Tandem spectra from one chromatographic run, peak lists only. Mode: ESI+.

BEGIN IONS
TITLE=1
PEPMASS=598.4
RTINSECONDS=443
159.0 24
160.0 5
227.0 22
282.3 5
294.9 9
324.9 5
362.9 5
430.9 8
564.4 6
595.4 5
595.9 9
596.4 5
596.6 10
598.4 100
END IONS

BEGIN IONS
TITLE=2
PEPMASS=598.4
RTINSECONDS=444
159.0 10
160.0 4
166.1 4
226.9 28
236.2 4
294.9 7
305.2 4
312.3 4
362.9 6
430.9 15
595.9 7
596.4 5
598.4 100
598.8 5
END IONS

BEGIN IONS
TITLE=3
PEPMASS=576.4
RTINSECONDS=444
138.1 6
144.1 6
205.1 7
227.0 9
261.0 6
278.2 6
352.0 6
358.3 6
434.9 7
565.4 7
573.3 6
574.4 11
576.4 100
576.6 11
END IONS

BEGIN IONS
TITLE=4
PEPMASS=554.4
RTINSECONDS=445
105.4 8
159.0 6
227.0 12
247.8 8
352.8 6
362.9 7
378.2 6
399.3 7
497.5 6
509.6 7
511.6 6
525.3 7
537.4 6
554.4 100
END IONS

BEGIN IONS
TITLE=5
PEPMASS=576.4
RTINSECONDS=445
227.0 7
228.0 7
306.9 8
362.9 7
402.3 7
533.1 8
565.9 8
573.4 8
573.9 7
574.3 6
574.4 20
576.0 8
576.4 100
576.5 7
END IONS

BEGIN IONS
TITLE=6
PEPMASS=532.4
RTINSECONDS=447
133.0 4
159.0 7
227.0 14
254.1 4
256.9 4
320.7 4
362.9 7
430.9 5
447.9 4
452.4 4
495.3 7
498.9 5
530.4 5
532.4 100
END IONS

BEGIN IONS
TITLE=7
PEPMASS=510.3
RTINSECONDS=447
231.9 7
256.3 6
260.9 8
334.9 8
373.2 7
409.9 8
467.0 6
499.3 12
500.9 6
508.4 7
508.6 36
510.2 7
510.3 100
510.4 12
END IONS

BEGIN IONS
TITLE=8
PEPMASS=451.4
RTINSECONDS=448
177.0 7
181.0 7
190.0 9
242.3 7
339.3 7
352.8 7
368.9 7
381.3 12
382.3 12
394.0 6
403.3 8
404.3 7
449.3 10
451.4 100
END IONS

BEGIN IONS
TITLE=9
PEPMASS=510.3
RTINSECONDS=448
166.1 5
232.1 5
323.2 5
463.1 5
480.2 5
493.6 5
499.4 4
507.9 4
508.4 7
508.6 34
508.6 5
510.3 100
510.6 10
510.6 6
END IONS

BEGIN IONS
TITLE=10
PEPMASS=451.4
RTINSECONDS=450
92.3 6
122.0 7
226.9 6
244.9 7
350.8 6
357.7 6
370.8 6
381.3 5
381.3 6
382.3 10
385.2 7
451.2 8
451.4 100
END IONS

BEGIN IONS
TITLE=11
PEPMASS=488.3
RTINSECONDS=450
162.9 5
216.9 5
277.2 5
324.3 6
349.8 6
352.3 5
352.9 5
421.3 5
459.2 5
477.3 6
482.3 6
486.4 5
486.5 7
488.3 100
END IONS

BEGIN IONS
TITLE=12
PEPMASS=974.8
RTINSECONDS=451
159.0 20
205.4 8
227.0 100
242.9 12
294.9 10
362.9 48
430.9 26
431.9 12
566.9 12
634.9 8
702.9 31
770.9 13
838.8 20
869.8 11
END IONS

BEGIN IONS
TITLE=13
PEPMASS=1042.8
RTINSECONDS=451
227.0 100
227.9 15
294.9 17
362.9 39
430.9 29
432.9 13
498.9 11
566.9 14
634.9 19
751.0 11
770.9 13
838.8 21
873.4 11
906.8 19
END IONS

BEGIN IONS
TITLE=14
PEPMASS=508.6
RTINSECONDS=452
159.0 15
172.1 13
184.9 11
242.3 11
269.0 18
276.9 12
342.8 15
371.2 15
372.2 12
471.7 11
471.8 18
475.3 16
506.3 12
508.6 100
END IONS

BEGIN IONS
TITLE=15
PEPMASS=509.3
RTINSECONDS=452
171.1 6
188.1 6
206.7 6
227.0 12
252.3 7
256.1 6
440.2 6
466.5 6
489.5 6
507.0 6
507.8 9
509.3 100
509.4 8
509.6 13
END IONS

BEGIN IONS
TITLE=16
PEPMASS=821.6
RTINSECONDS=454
159.0 14
227.0 42
267.0 10
353.3 11
362.9 16
411.0 9
415.8 10
446.3 12
566.9 10
583.9 14
739.4 10
786.5 10
817.6 10
821.6 100
END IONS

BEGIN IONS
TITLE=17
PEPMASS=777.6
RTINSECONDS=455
159.0 17
173.1 11
227.0 22
360.3 11
381.3 12
435.3 11
492.9 10
514.9 11
519.0 11
566.9 10
634.9 13
774.7 10
775.0 11
777.6 100
END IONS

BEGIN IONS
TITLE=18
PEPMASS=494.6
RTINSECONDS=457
159.0 12
195.0 5
221.1 7
227.0 52
271.3 5
294.9 6
306.0 6
362.9 8
447.8 6
492.5 5
492.5 5
492.5 12
494.3 6
494.6 100
END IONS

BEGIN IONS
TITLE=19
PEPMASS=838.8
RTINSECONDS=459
159.0 30
227.0 100
228.0 15
294.9 14
362.9 34
430.9 22
466.5 12
498.9 10
566.9 20
634.9 12
636.9 9
702.9 27
703.9 9
838.6 9
END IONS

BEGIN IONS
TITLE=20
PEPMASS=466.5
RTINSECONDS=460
159.0 6
198.2 7
227.0 10
228.0 6
242.3 6
258.3 8
364.9 6
404.4 6
423.2 6
423.3 6
430.3 8
466.2 7
466.5 100
466.8 7
END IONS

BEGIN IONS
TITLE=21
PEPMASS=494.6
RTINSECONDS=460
91.0 8
158.6 7
159.0 12
227.0 18
242.3 11
360.2 8
362.9 14
381.3 13
412.9 6
428.2 7
447.8 8
491.3 6
492.5 12
494.6 100
END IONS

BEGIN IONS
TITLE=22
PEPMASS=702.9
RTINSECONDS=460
78.4 8
159.0 28
161.0 7
227.0 100
362.9 37
430.9 56
431.9 16
432.8 8
432.9 11
498.9 17
566.9 21
568.9 8
634.9 13
635.3 6
END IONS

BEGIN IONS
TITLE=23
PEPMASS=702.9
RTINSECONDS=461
91.0 15
159.0 40
159.2 10
174.9 12
175.6 15
227.0 100
292.9 12
294.9 14
362.9 29
430.9 100
480.5 11
498.9 15
564.9 11
566.9 38
END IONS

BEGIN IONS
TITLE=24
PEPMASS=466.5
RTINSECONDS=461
159.0 7
210.1 7
227.0 6
229.0 8
242.3 8
252.9 7
263.1 12
319.3 9
329.9 7
353.3 6
353.3 6
381.4 7
466.3 20
466.5 100
END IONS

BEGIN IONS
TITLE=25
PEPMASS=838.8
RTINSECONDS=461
139.7 10
160.0 11
227.0 100
228.0 10
294.9 10
362.9 15
430.9 30
498.9 16
566.9 30
567.9 13
634.9 22
702.9 29
770.9 14
838.9 11
END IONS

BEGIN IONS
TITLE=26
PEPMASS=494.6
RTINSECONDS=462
140.1 5
159.0 5
198.5 4
227.0 14
242.3 4
256.3 4
362.9 6
381.3 3
430.9 3
469.8 3
471.8 4
491.3 4
492.6 8
494.6 100
END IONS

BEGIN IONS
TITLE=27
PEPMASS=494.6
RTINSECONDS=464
159.0 12
170.4 6
227.0 36
237.9 6
270.3 6
294.9 10
310.8 6
359.0 6
362.9 16
363.0 6
408.8 6
447.8 6
491.5 7
494.6 100
END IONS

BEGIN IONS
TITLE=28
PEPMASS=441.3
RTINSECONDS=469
254.2 6
262.9 5
282.3 5
302.4 7
306.9 6
306.9 5
315.2 5
315.7 6
340.4 5
351.2 7
362.3 5
430.9 6
439.3 6
441.3 100
END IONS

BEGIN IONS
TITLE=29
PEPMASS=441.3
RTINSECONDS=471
159.0 8
176.0 5
226.9 8
306.9 4
340.4 6
356.2 5
371.2 5
375.3 5
398.0 5
438.5 5
439.1 4
441.3 100
END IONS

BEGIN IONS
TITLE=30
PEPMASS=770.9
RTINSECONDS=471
159.0 44
160.0 16
161.0 8
227.0 100
294.9 10
314.0 9
362.9 26
373.2 11
430.9 30
498.9 47
566.9 25
634.9 24
697.1 9
702.9 10
END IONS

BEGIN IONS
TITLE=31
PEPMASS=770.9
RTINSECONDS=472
106.3 7
159.0 15
227.0 100
336.9 7
362.9 50
430.9 38
441.3 7
498.9 49
499.9 9
566.9 34
634.9 21
685.8 7
702.9 12
770.8 10
END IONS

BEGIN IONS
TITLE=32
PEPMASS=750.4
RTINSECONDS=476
159.0 16
227.0 24
362.9 17
430.9 19
693.4 12
693.5 12
709.4 100
710.4 63
711.4 50
712.4 17
713.4 12
746.8 15
747.8 21
750.5 11
END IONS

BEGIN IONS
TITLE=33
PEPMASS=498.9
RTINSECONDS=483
100.5 4
159.0 11
227.0 100
252.9 6
294.9 5
362.9 26
363.9 6
430.9 16
455.3 8
495.6 12
496.6 5
496.8 4
496.8 6
497.3 4
END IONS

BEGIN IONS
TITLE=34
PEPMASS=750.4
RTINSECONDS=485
227.0 4
653.3 2
693.3 5
695.3 3
696.4 2
709.4 100
710.4 48
711.4 55
712.4 28
713.4 5
750.4 3
END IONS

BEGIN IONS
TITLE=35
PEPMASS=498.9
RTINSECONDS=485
159.0 24
182.9 5
213.8 6
227.0 100
228.0 10
229.0 8
252.9 8
294.9 8
362.9 22
363.9 9
386.2 5
495.6 18
496.6 15
496.8 7
END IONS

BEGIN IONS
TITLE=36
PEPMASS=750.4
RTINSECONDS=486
227.0 3
653.3 2
693.4 5
694.3 3
709.4 100
710.4 42
711.4 45
712.4 17
713.4 2
750.4 2
END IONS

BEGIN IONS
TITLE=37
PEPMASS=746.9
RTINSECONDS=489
693.3 3
709.4 100
710.4 28
711.4 13
746.9 3
END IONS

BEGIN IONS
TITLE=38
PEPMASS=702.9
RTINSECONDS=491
159.0 42
227.0 89
345.2 9
362.8 9
362.9 68
379.9 11
430.9 17
430.9 100
431.9 16
498.9 32
566.9 34
569.8 9
673.9 9
702.9 19
END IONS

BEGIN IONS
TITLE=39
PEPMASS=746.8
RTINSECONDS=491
693.3 5
694.3 2
709.4 100
710.4 25
711.4 11
746.8 3
END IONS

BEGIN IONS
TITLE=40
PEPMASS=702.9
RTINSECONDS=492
147.1 12
159.0 22
176.1 8
227.0 79
228.0 8
276.2 8
294.9 10
343.2 8
362.9 33
430.9 100
431.9 8
498.9 25
566.9 8
700.4 9
END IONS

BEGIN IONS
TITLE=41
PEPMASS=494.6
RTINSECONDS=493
122.8 3
159.0 3
184.9 3
226.9 16
256.3 3
270.3 3
292.3 4
313.2 3
357.1 4
358.2 4
362.9 4
492.6 9
494.6 100
494.9 3
END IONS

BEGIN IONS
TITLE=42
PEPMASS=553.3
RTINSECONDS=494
159.0 6
216.9 4
227.0 5
269.0 4
441.2 11
442.2 6
496.2 4
497.3 100
498.3 32
499.3 11
508.5 5
519.8 5
538.3 4
550.6 5
END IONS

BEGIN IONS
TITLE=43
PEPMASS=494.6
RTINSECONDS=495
69.3 3
159.0 4
203.1 3
227.0 17
270.3 3
282.3 3
293.4 2
303.9 3
359.1 3
362.9 6
383.0 3
481.8 3
492.6 3
494.6 100
END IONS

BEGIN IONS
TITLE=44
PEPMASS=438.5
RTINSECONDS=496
71.4 4
108.0 6
226.9 3
229.1 4
242.3 6
301.2 4
343.2 4
353.5 4
371.2 8
372.2 4
433.6 4
434.3 4
438.5 100
END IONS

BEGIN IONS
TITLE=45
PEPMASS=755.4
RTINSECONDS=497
227.0 4
694.3 3
695.3 7
696.4 2
709.4 4
710.4 33
711.4 100
712.4 56
713.4 13
714.4 3
END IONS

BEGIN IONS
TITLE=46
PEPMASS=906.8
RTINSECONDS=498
159.0 12
216.9 7
227.0 100
362.9 39
430.9 26
523.2 7
566.9 15
587.1 7
634.9 24
635.9 9
702.9 24
770.9 20
826.8 8
874.8 9
END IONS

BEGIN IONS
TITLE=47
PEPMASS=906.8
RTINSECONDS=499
159.0 26
227.0 100
294.9 11
362.9 30
430.9 9
430.9 28
498.9 9
566.9 23
597.2 9
634.9 21
702.9 17
770.8 19
770.9 10
830.8 13
END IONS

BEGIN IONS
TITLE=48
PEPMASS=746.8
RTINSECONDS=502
693.3 4
709.4 100
710.4 28
711.4 11
END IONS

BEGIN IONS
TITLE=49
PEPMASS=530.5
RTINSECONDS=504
146.6 6
159.0 12
227.0 50
291.2 5
294.9 5
312.0 5
349.4 6
362.9 8
430.9 7
508.8 6
528.5 19
530.4 8
530.5 100
530.8 7
END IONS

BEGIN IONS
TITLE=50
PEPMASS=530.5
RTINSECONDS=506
159.0 7
226.1 6
227.0 43
229.0 5
268.4 6
362.9 11
380.4 5
430.9 6
498.9 11
509.3 6
528.5 7
530.4 8
530.4 6
530.5 100
END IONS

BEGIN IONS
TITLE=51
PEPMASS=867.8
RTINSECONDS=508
159.0 17
227.0 86
362.9 24
430.9 22
498.9 21
533.3 57
534.3 17
566.9 34
592.3 73
593.3 100
594.3 37
634.9 18
702.9 17
867.6 18
END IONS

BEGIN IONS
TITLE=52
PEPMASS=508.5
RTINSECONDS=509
114.0 3
206.0 4
227.0 3
235.1 4
244.1 3
256.3 6
270.3 3
298.3 4
340.4 4
362.9 5
439.1 4
464.5 4
506.6 4
508.5 100
END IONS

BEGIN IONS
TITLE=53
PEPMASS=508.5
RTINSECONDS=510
155.1 4
209.0 3
227.0 6
243.9 3
256.3 6
285.3 3
327.2 3
330.1 3
350.0 3
439.1 3
458.2 3
466.0 4
484.8 3
508.5 100
END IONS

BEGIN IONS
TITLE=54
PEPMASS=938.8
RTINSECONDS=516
159.0 13
227.0 100
294.9 10
362.9 19
363.9 10
430.9 31
498.9 9
634.9 16
702.9 12
770.8 11
771.4 10
835.4 10
905.8 10
938.5 11
END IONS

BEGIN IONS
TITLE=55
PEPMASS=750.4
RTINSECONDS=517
227.0 7
253.0 2
655.3 3
693.3 3
694.4 4
695.3 3
709.4 100
710.4 35
711.4 66
712.4 17
713.4 5
746.8 3
747.9 2
750.4 4
END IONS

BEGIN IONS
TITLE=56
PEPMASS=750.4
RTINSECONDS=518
159.0 3
227.0 16
294.9 3
430.9 3
693.3 4
694.4 3
709.4 100
710.4 49
711.4 57
712.4 17
713.4 4
746.8 5
747.8 6
750.4 3
END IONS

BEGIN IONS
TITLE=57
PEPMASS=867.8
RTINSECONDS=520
227.0 44
294.9 14
362.9 35
430.9 24
520.2 11
533.3 31
534.2 14
566.9 31
570.9 12
592.3 29
593.3 100
594.3 31
702.9 15
831.3 14
END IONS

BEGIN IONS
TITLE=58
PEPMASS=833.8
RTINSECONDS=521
216.9 9
227.0 100
361.1 9
362.9 21
363.0 10
430.9 14
490.9 12
498.9 16
530.8 9
566.9 16
634.9 15
702.9 40
760.9 10
769.4 9
END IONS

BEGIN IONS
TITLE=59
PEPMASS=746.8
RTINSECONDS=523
159.0 5
226.9 13
250.8 4
472.9 6
498.9 7
521.2 4
653.3 4
664.4 4
693.4 8
709.4 100
710.4 23
711.4 15
744.8 5
746.8 15
END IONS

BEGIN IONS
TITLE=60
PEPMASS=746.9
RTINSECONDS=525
159.0 5
223.0 5
226.9 12
242.9 5
306.9 6
320.9 5
362.9 7
541.9 6
693.4 10
709.4 100
710.4 37
711.4 20
744.8 9
746.9 15
END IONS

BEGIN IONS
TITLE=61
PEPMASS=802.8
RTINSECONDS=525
159.0 14
160.0 8
227.0 100
362.9 15
430.9 19
498.9 24
509.2 8
566.9 11
598.9 8
646.7 9
730.7 8
738.5 7
770.9 13
799.8 7
END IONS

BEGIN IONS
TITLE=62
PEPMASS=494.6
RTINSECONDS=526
159.0 5
174.1 2
184.9 2
226.9 26
242.3 8
267.0 2
271.3 2
274.8 2
298.9 2
330.5 3
381.3 2
430.9 2
491.1 2
494.6 100
END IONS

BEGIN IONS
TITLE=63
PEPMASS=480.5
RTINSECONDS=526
228.3 4
242.3 7
243.3 5
256.3 15
258.3 4
259.4 5
282.3 6
284.3 5
327.3 5
328.4 5
443.3 5
479.0 5
480.5 100
480.7 5
END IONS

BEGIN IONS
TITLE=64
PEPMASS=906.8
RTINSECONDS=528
159.0 26
227.0 100
294.9 14
362.9 26
430.9 20
498.9 13
540.2 12
566.9 24
634.9 26
702.9 39
736.8 12
770.9 17
771.9 13
838.8 14
END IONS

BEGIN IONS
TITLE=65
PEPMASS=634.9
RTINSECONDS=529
159.0 40
227.0 100
228.0 9
294.9 16
299.0 6
362.9 68
363.9 8
392.4 8
430.9 56
431.9 10
432.9 7
498.9 13
566.9 13
633.2 7
END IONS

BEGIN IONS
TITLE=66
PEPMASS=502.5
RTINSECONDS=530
159.0 5
184.9 5
227.0 13
228.0 5
229.0 4
252.9 4
298.9 3
362.9 7
429.1 3
432.9 3
500.5 4
502.4 4
502.5 100
502.6 5
END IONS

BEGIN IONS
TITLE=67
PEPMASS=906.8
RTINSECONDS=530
159.0 24
227.0 100
229.0 12
362.9 35
430.9 34
498.9 10
566.9 15
567.9 13
634.9 24
702.9 20
703.9 10
770.8 38
838.9 9
906.8 9
END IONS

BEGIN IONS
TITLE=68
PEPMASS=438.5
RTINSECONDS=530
184.9 5
186.2 6
211.8 5
229.0 5
242.3 10
256.2 5
286.3 6
371.2 12
399.0 6
438.2 6
438.3 6
438.5 100
438.8 6
END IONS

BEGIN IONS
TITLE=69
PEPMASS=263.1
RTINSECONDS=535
130.0 8
174.1 9
182.2 8
187.1 7
205.1 8
211.8 7
229.9 7
239.8 8
242.9 7
261.1 52
263.1 100
END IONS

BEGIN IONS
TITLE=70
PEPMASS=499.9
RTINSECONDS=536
94.0 4
159.0 24
204.6 3
227.0 100
228.0 7
230.9 3
254.3 4
294.9 3
320.9 6
362.9 12
413.2 4
430.9 5
439.3 6
457.1 4
END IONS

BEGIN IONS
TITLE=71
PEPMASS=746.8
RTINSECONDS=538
91.0 7
141.0 7
201.0 7
227.0 19
430.9 7
566.5 7
681.4 8
691.5 8
709.2 8
709.4 100
710.4 31
711.4 12
744.8 11
746.8 19
END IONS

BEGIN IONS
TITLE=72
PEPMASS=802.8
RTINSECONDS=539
136.1 9
159.0 36
227.0 100
294.9 15
362.9 20
382.3 9
387.4 9
430.9 22
498.9 20
499.9 12
566.9 17
701.5 14
770.8 11
801.2 11
END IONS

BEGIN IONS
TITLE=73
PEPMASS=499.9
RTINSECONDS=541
75.5 5
159.0 29
184.9 7
227.0 100
228.0 8
241.1 5
362.9 16
388.9 4
430.9 8
467.8 5
495.1 4
496.6 5
497.3 6
497.6 6
END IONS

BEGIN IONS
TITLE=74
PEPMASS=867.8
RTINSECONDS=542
159.0 17
227.0 100
321.9 15
362.9 14
430.9 24
533.3 26
534.3 22
566.9 24
592.3 58
593.3 81
594.3 31
595.3 11
613.5 11
867.6 22
END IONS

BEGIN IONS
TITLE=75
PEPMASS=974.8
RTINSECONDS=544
159.0 15
227.0 100
228.0 15
294.9 42
362.9 68
430.9 33
494.6 16
495.6 12
566.9 14
634.9 11
702.9 42
770.9 21
838.8 21
906.8 10
END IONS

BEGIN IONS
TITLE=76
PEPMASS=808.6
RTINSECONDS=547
132.6 5
146.1 100
147.1 18
149.1 7
159.0 9
201.0 5
227.0 24
242.9 5
362.9 14
411.3 6
430.9 10
498.9 9
571.5 6
738.0 5
END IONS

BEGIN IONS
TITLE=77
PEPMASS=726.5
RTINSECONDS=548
685.4 100
686.4 51
687.4 12
688.4 3
END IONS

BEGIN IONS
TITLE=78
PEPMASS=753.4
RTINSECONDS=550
94.1 6
227.0 11
241.3 8
433.0 6
685.4 100
686.4 59
687.4 20
693.4 13
695.3 8
709.4 55
710.4 30
711.4 43
712.4 8
753.4 15
END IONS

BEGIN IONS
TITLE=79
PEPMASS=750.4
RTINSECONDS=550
226.9 13
362.9 7
552.3 9
685.4 100
685.8 7
686.4 23
687.4 8
693.3 7
709.4 66
710.4 34
711.4 47
712.4 19
714.4 9
746.9 13
END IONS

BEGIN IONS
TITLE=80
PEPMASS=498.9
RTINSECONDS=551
58.4 5
159.0 19
227.0 100
228.0 5
294.9 13
324.3 5
362.9 23
422.3 5
430.9 10
431.9 4
464.5 5
491.7 4
495.6 19
496.6 11
END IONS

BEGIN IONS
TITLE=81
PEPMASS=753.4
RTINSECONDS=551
159.0 12
227.0 28
294.9 19
362.9 18
685.4 100
686.4 75
687.4 20
688.4 8
709.4 76
710.4 33
711.4 48
712.4 17
713.4 10
753.4 29
END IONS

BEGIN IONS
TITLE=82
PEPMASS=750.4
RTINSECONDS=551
227.0 23
362.9 8
416.3 7
685.4 100
686.4 42
694.3 7
709.4 69
710.4 42
711.4 40
712.4 13
713.4 18
746.9 7
750.5 8
750.8 7
END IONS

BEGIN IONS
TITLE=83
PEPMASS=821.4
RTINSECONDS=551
146.1 8
159.0 12
161.1 17
162.1 11
164.1 8
164.1 8
226.9 34
300.9 8
362.9 9
498.9 14
685.4 100
686.4 33
687.4 13
689.9 9
END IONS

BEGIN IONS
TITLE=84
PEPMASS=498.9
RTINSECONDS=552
91.0 4
157.0 6
159.0 20
227.0 100
228.0 5
229.0 5
294.9 8
362.9 16
364.9 4
385.9 5
430.9 6
495.6 15
496.6 13
496.8 4
END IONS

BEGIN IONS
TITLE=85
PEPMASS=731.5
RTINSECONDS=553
227.0 7
430.9 6
495.3 2
685.4 7
686.4 100
687.4 50
688.4 14
689.4 3
727.5 3
731.5 3
END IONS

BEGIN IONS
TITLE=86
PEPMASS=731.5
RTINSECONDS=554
159.0 5
227.0 11
244.9 3
362.9 7
420.8 4
430.9 8
566.9 4
652.6 3
685.4 15
686.4 100
687.4 83
688.4 19
689.5 5
728.0 4
END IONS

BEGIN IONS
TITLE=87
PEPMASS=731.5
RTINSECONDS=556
159.0 6
227.0 18
235.1 4
362.9 6
430.9 6
498.9 5
567.0 5
685.4 13
686.4 100
687.0 4
687.4 66
688.4 25
689.4 4
728.5 6
END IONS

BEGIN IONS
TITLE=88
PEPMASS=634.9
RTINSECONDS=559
159.0 48
160.0 12
227.0 100
228.0 9
292.3 5
294.9 20
305.8 6
362.9 63
363.9 12
407.2 5
430.9 49
498.9 17
566.9 6
568.9 6
END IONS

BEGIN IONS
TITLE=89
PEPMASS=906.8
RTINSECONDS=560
159.0 10
227.0 100
229.0 7
362.9 22
430.9 11
492.3 6
498.9 7
566.9 10
567.9 6
634.9 22
635.9 10
702.9 7
770.8 14
771.9 7
END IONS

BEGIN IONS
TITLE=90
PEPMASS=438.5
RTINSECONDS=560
159.0 7
226.9 7
252.9 6
289.1 7
301.2 7
325.5 9
340.1 6
372.1 6
375.2 6
402.3 8
438.2 5
438.5 100
END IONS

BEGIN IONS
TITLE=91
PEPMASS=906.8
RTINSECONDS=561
159.0 8
227.0 100
362.9 30
363.9 9
430.9 31
498.9 19
566.9 26
567.9 7
634.9 35
702.9 31
703.8 9
770.8 35
838.8 19
904.6 10
END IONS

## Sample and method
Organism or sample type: Cyanobacteria
MS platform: maXis
Preparation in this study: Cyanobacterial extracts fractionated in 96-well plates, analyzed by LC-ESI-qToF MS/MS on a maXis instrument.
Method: LC-ESI-qToF MS/MS, maXis
Study: Cyanobacteria
